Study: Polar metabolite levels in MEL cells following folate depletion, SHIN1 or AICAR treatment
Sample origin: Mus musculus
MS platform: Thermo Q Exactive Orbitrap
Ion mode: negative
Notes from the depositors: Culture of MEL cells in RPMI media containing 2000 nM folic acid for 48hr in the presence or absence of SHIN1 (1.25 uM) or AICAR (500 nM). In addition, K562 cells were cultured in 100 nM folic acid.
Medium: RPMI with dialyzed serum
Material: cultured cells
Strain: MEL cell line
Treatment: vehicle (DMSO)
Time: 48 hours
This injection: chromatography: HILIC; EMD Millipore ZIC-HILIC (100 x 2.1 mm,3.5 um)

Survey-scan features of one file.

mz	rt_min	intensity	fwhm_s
106.041	0.06	1.1e6	4
107.036	0.06	1.8e5	6
132.057	0.06	1.4e5	6
120.057	0.06	8.9e4	7
109.041	0.08	3.2e5	6
91.030	0.08	1.5e5	6
136.051	0.08	1.2e5	6
163.062	0.08	1.0e5	6
148.051	0.08	9.7e4	6
145.052	0.08	8.8e4	6
141.924	0.13	8.3e4	10
83.025	0.23	2.0e5	6
114.936	0.23	2.0e5	9
92.025	0.23	1.6e5	6
90.009	0.23	1.6e5	6
130.931	0.23	1.1e5	6
108.020	0.23	1.1e5	10
122.036	0.23	9.7e4	7
116.934	0.23	8.9e4	13
95.025	0.23	8.5e4	6
106.041	0.28	6.9e5	6
107.036	0.28	1.3e5	7
132.057	0.28	9.7e4	7
148.051	0.28	8.7e4	7
76.970	0.30	3.4e5	16
96.977	0.30	1.8e5	10
122.967	0.30	1.3e5	19
116.959	0.33	1.8e5	36
109.040	0.43	7.3e5	6
83.025	0.43	4.8e5	6
91.030	0.43	4.0e5	6
107.036	0.43	3.3e5	6
132.057	0.43	2.8e5	6
145.052	0.43	2.7e5	4
92.025	0.43	2.7e5	6
136.051	0.43	2.6e5	6
148.051	0.43	2.2e5	6
82.041	0.43	2.1e5	6
110.036	0.43	1.9e5	6
122.036	0.43	1.9e5	6
130.041	0.43	1.9e5	6
163.062	0.43	1.8e5	6
120.057	0.43	1.8e5	6
111.056	0.43	1.7e5	6
131.036	0.43	1.6e5	6
95.025	0.43	1.6e5	6
105.046	0.43	1.6e5	6
123.056	0.43	1.6e5	6
97.041	0.43	1.5e5	6
124.051	0.43	1.5e5	6
134.036	0.43	1.4e5	6
150.067	0.43	1.4e5	9
107.025	0.43	1.4e5	6
157.052	0.43	1.3e5	6
121.052	0.43	1.3e5	6
118.041	0.43	1.3e5	9
121.041	0.43	1.2e5	6
81.046	0.43	1.1e5	6
171.067	0.43	1.1e5	6
159.067	0.43	1.1e5	6
138.067	0.43	1.1e5	7
82.030	0.43	1.1e5	6
108.020	0.43	9.7e4	6
175.062	0.43	9.6e4	6
162.067	0.43	9.2e4	9
186.078	0.43	9.0e4	9
107.025	0.63	7.9e4	13
90.010	0.70	2.1e5	9
92.025	0.70	1.8e5	9
108.020	0.70	1.4e5	7
122.036	0.70	1.2e5	15
120.020	0.70	1.1e5	9
114.936	0.75	1.3e5	7
134.036	0.75	9.0e4	15
95.980	0.78	2.5e5	16
76.970	0.80	3.3e5	27
96.977	0.80	1.9e5	33
83.025	0.88	2.2e5	6
114.936	0.88	2.0e5	6
92.025	0.88	1.7e5	6
90.010	0.88	1.7e5	6
91.030	0.88	1.4e5	6
122.036	0.88	1.1e5	6
108.020	0.88	9.9e4	6
95.025	0.88	9.0e4	7
120.020	0.88	7.9e4	6
109.041	1.00	3.2e5	15
136.051	1.00	1.0e5	13
92.025	1.00	9.5e4	4
107.036	1.03	2.5e5	7
132.057	1.03	2.0e5	7
145.052	1.03	1.6e5	10
120.057	1.03	1.4e5	7
130.041	1.03	1.3e5	7
131.036	1.03	1.2e5	6
148.051	1.03	1.2e5	9
163.062	1.03	1.2e5	9
157.052	1.03	1.1e5	6
133.052	1.03	1.1e5	7
121.052	1.03	1.0e5	7
171.067	1.03	9.0e4	10
105.046	1.03	8.7e4	9
134.036	1.03	8.6e4	9
96.977	1.10	1.8e5	16
109.040	1.25	4.6e5	6
83.025	1.25	3.2e5	6
92.025	1.25	2.1e5	6
91.030	1.25	2.1e5	6
90.010	1.25	1.7e5	6
107.036	1.25	1.7e5	6
136.051	1.25	1.7e5	6
122.036	1.25	1.7e5	6
148.051	1.25	1.5e5	6
132.057	1.25	1.4e5	7
145.052	1.25	1.3e5	12
95.025	1.25	1.2e5	6
107.025	1.25	1.2e5	6
163.062	1.25	1.2e5	6
134.036	1.25	1.1e5	6
108.020	1.25	1.1e5	15
110.036	1.25	1.1e5	6
111.056	1.25	1.0e5	6
120.057	1.25	1.0e5	6
97.041	1.25	9.1e4	6
130.041	1.25	9.0e4	6
81.046	1.25	8.7e4	6
100.985	1.35	6.3e5	37
76.970	1.35	3.6e5	13
122.036	1.35	1.5e5	4
120.020	1.35	1.2e5	12
131.036	1.35	1.2e5	16
122.967	1.35	1.1e5	34
134.036	1.35	1.1e5	4
116.025	1.35	1.0e5	7
100.985	1.50	6.3e5	175
132.057	1.60	5.0e5	6
107.036	1.60	5.0e5	6
148.051	1.60	2.9e5	6
171.067	1.60	2.8e5	6
145.052	1.60	2.8e5	6
122.036	1.60	2.3e5	6
131.036	1.60	2.2e5	6
121.052	1.60	2.1e5	6
163.062	1.60	1.9e5	6
133.052	1.60	1.9e5	6
175.062	1.60	1.8e5	6
134.036	1.60	1.8e5	6
157.052	1.60	1.7e5	6
147.067	1.60	1.5e5	6
130.041	1.60	1.3e5	6
232.924	1.60	1.3e5	23
189.078	1.60	1.3e5	6
118.041	1.60	1.3e5	6
186.078	1.60	1.1e5	4
108.020	1.60	1.0e5	7
216.089	1.60	8.6e4	4
161.047	1.60	8.5e4	10
141.924	1.60	8.3e4	63
166.062	1.60	7.9e4	6
865.507	1.62	5.0e5	9
793.506	1.62	2.9e5	9
791.490	1.62	2.4e5	9
771.522	1.62	2.1e5	10
817.505	1.62	1.4e5	9
797.537	1.62	1.2e5	10
843.522	1.62	8.3e4	10
773.538	1.65	9.2e5	13
834.530	1.65	5.5e5	14
745.505	1.65	4.8e5	10
909.552	1.65	4.7e5	14
806.501	1.65	3.6e5	13
810.533	1.65	3.0e5	17
465.304	1.65	2.2e5	9
907.537	1.65	1.8e5	13
719.490	1.65	1.8e5	10
462.256	1.65	1.0e5	13
769.506	1.65	9.3e4	9
883.538	1.67	8.9e5	16
861.554	1.67	7.3e5	19
808.516	1.67	5.4e5	14
760.518	1.67	5.0e5	19
732.484	1.67	4.6e5	17
911.567	1.67	3.9e5	19
833.520	1.67	3.7e5	14
782.501	1.67	3.7e5	13
786.533	1.67	3.3e5	17
784.517	1.67	3.1e5	14
832.516	1.67	2.8e5	12
473.282	1.67	2.6e5	13
857.522	1.67	2.2e5	14
881.522	1.67	1.9e5	14
449.249	1.67	1.4e5	9
403.753	1.67	1.2e5	10
463.264	1.67	1.1e5	12
392.761	1.67	1.1e5	12
416.761	1.67	9.8e4	13
378.745	1.67	9.4e4	12
780.486	1.67	9.0e4	9
390.745	1.67	8.9e4	9
404.761	1.67	8.3e4	13
887.568	1.70	6.5e5	19
945.359	1.70	4.7e5	12
758.502	1.70	3.9e5	14
859.538	1.70	3.6e5	16
365.342	1.70	3.3e5	13
313.078	1.70	2.1e5	17
697.294	1.70	1.8e5	12
763.516	1.70	1.7e5	17
379.753	1.70	1.5e5	12
812.548	1.70	1.3e5	17
712.296	1.70	1.3e5	12
684.265	1.70	1.2e5	10
713.012	1.70	1.2e5	9
365.737	1.70	1.0e5	14
800.992	1.70	9.7e4	9
393.374	1.70	8.4e4	12
737.499	1.70	8.4e4	16
381.231	1.72	1.1e5	12
83.025	1.74	4.0e5	6
339.200	1.74	3.5e5	13
367.358	1.74	2.0e5	14
95.025	1.74	1.4e5	7
92.025	1.74	1.4e5	10
309.174	1.77	9.6e5	10
325.184	1.77	7.3e5	12
790.526	1.77	6.1e5	14
353.200	1.77	5.8e5	10
764.523	1.77	5.4e5	19
738.512	1.77	4.4e5	19
536.504	1.77	4.4e5	13
844.575	1.77	4.1e5	19
863.568	1.77	3.3e5	29
397.226	1.77	3.0e5	12
762.512	1.77	2.8e5	16
816.542	1.77	2.3e5	14
868.574	1.77	2.1e5	16
736.495	1.77	2.1e5	16
722.515	1.77	1.8e5	25
337.205	1.77	1.6e5	13
832.573	1.77	1.5e5	25
716.526	1.77	1.3e5	48
866.559	1.77	1.3e5	14
742.541	1.77	1.2e5	29
840.544	1.77	1.2e5	13
329.191	1.77	1.1e5	10
892.573	1.77	9.5e4	14
778.527	1.77	9.4e4	13
804.542	1.77	9.3e4	17
311.295	1.77	9.1e4	13
485.278	1.77	8.6e4	14
435.957	1.79	4.3e5	9
253.217	1.79	3.3e5	22
297.153	1.79	3.3e5	10
888.572	1.79	3.1e5	20
804.579	1.79	2.6e5	26
806.558	1.79	1.9e5	26
842.559	1.79	1.9e5	14
309.279	1.79	1.6e5	12
441.252	1.79	1.6e5	12
291.199	1.79	1.5e5	9
714.510	1.79	1.4e5	26
311.099	1.79	1.4e5	12
336.327	1.79	1.3e5	13
618.584	1.79	1.3e5	14
79.957	1.79	1.1e5	6
767.533	1.79	1.1e5	26
339.327	1.79	1.1e5	14
688.495	1.79	1.0e5	16
269.248	1.79	1.0e5	12
870.590	1.79	1.0e5	20
776.554	1.79	9.5e4	19
415.343	1.79	9.4e4	12
74.737	1.79	8.9e4	6
750.548	1.79	8.7e4	45
483.273	1.79	8.4e4	10
564.537	1.79	8.2e4	13
894.589	1.79	8.1e4	14
281.248	1.82	1.1e6	17
315.290	1.82	9.5e5	14
646.616	1.82	5.3e5	26
369.980	1.82	4.8e5	9
389.327	1.82	3.5e5	13
341.306	1.82	3.5e5	12
778.563	1.82	3.4e5	33
343.322	1.82	3.1e5	12
644.600	1.82	2.9e5	13
766.533	1.82	2.8e5	27
277.184	1.82	2.4e5	9
218.986	1.82	2.4e5	10
390.240	1.82	2.0e5	10
388.155	1.82	1.5e5	12
689.477	1.82	1.5e5	14
436.245	1.82	1.4e5	12
724.531	1.82	1.3e5	30
698.516	1.82	1.1e5	33
243.123	1.82	1.1e5	12
671.467	1.82	1.1e5	20
509.288	1.82	8.8e4	10
279.127	1.82	8.1e4	6
632.600	1.82	8.0e4	22
280.952	1.84	6.1e5	7
227.201	1.84	4.8e5	14
223.028	1.84	2.0e5	19
788.549	1.84	9.7e4	38
699.497	1.84	8.2e4	33
303.144	1.86	6.1e5	9
205.159	1.86	5.9e5	16
239.059	1.86	5.9e5	19
196.984	1.86	2.0e5	12
291.124	1.86	1.5e5	14
241.217	1.86	1.4e5	13
621.306	1.86	9.8e4	17
269.212	1.86	8.5e4	10
240.058	1.86	8.5e4	17
239.129	1.86	8.2e4	13
447.134	1.86	8.2e4	13
168.989	1.89	3.7e5	7
277.144	1.89	2.6e5	12
221.154	1.89	1.1e5	36
271.227	1.89	1.1e5	16
213.186	1.89	8.2e4	12
309.025	1.91	4.5e5	9
130.931	1.91	1.6e5	7
212.979	1.91	1.3e5	7
299.201	1.91	1.2e5	13
83.025	1.94	8.2e5	6
91.030	1.94	7.1e5	6
199.170	1.94	4.9e5	13
92.025	1.94	4.7e5	6
145.052	1.94	4.5e5	6
136.051	1.94	4.2e5	6
163.062	1.94	4.0e5	6
130.041	1.94	3.3e5	6
148.051	1.94	3.2e5	6
120.056	1.94	3.1e5	6
111.056	1.94	3.0e5	6
107.044	1.94	2.8e5	9
110.036	1.94	2.8e5	7
122.036	1.94	2.7e5	7
131.036	1.94	2.6e5	14
82.041	1.94	2.5e5	7
81.046	1.94	2.5e5	6
97.041	1.94	2.4e5	6
134.036	1.94	2.4e5	6
124.051	1.94	2.4e5	6
219.175	1.94	2.3e5	17
95.025	1.94	2.2e5	6
123.056	1.94	2.2e5	6
157.052	1.94	2.1e5	12
118.041	1.94	2.0e5	7
107.025	1.94	1.8e5	7
82.030	1.94	1.7e5	6
138.067	1.94	1.6e5	10
177.078	1.94	1.6e5	9
149.047	1.94	1.2e5	26
374.073	1.94	8.6e4	16
463.089	1.94	7.9e4	6
599.320	1.96	5.8e5	19
597.305	1.96	5.4e5	19
269.139	1.96	4.5e5	9
185.154	1.96	3.7e5	10
193.090	1.96	2.2e5	7
407.083	1.96	1.9e5	12
478.294	1.96	1.6e5	19
524.299	1.96	1.2e5	19
763.564	1.96	8.9e4	52
211.134	1.96	8.2e4	9
496.268	1.98	2.6e5	16
268.046	1.98	1.2e5	25
522.283	1.98	1.1e5	19
481.246	1.98	9.4e4	27
582.341	2.01	4.9e5	16
282.207	2.01	4.4e5	10
242.030	2.01	3.9e5	9
584.357	2.01	2.7e5	19
253.144	2.01	2.6e5	9
435.095	2.01	1.8e5	13
571.289	2.01	1.8e5	14
282.025	2.01	1.5e5	10
435.251	2.01	1.4e5	17
331.030	2.01	1.2e5	10
226.181	2.01	1.2e5	20
467.278	2.01	1.1e5	17
436.283	2.01	1.1e5	14
568.362	2.01	9.5e4	17
209.154	2.01	8.3e4	10
153.092	2.01	8.2e4	12
556.326	2.03	1.1e6	16
166.040	2.03	4.5e5	7
254.030	2.03	4.1e5	10
498.289	2.03	3.2e5	12
149.009	2.03	2.9e5	9
263.140	2.03	2.3e5	12
433.079	2.03	1.6e5	10
155.108	2.03	1.5e5	19
482.254	2.03	1.5e5	33
268.191	2.03	9.4e4	10
107.036	2.06	6.2e5	13
132.057	2.06	5.4e5	17
145.052	2.06	5.2e5	7
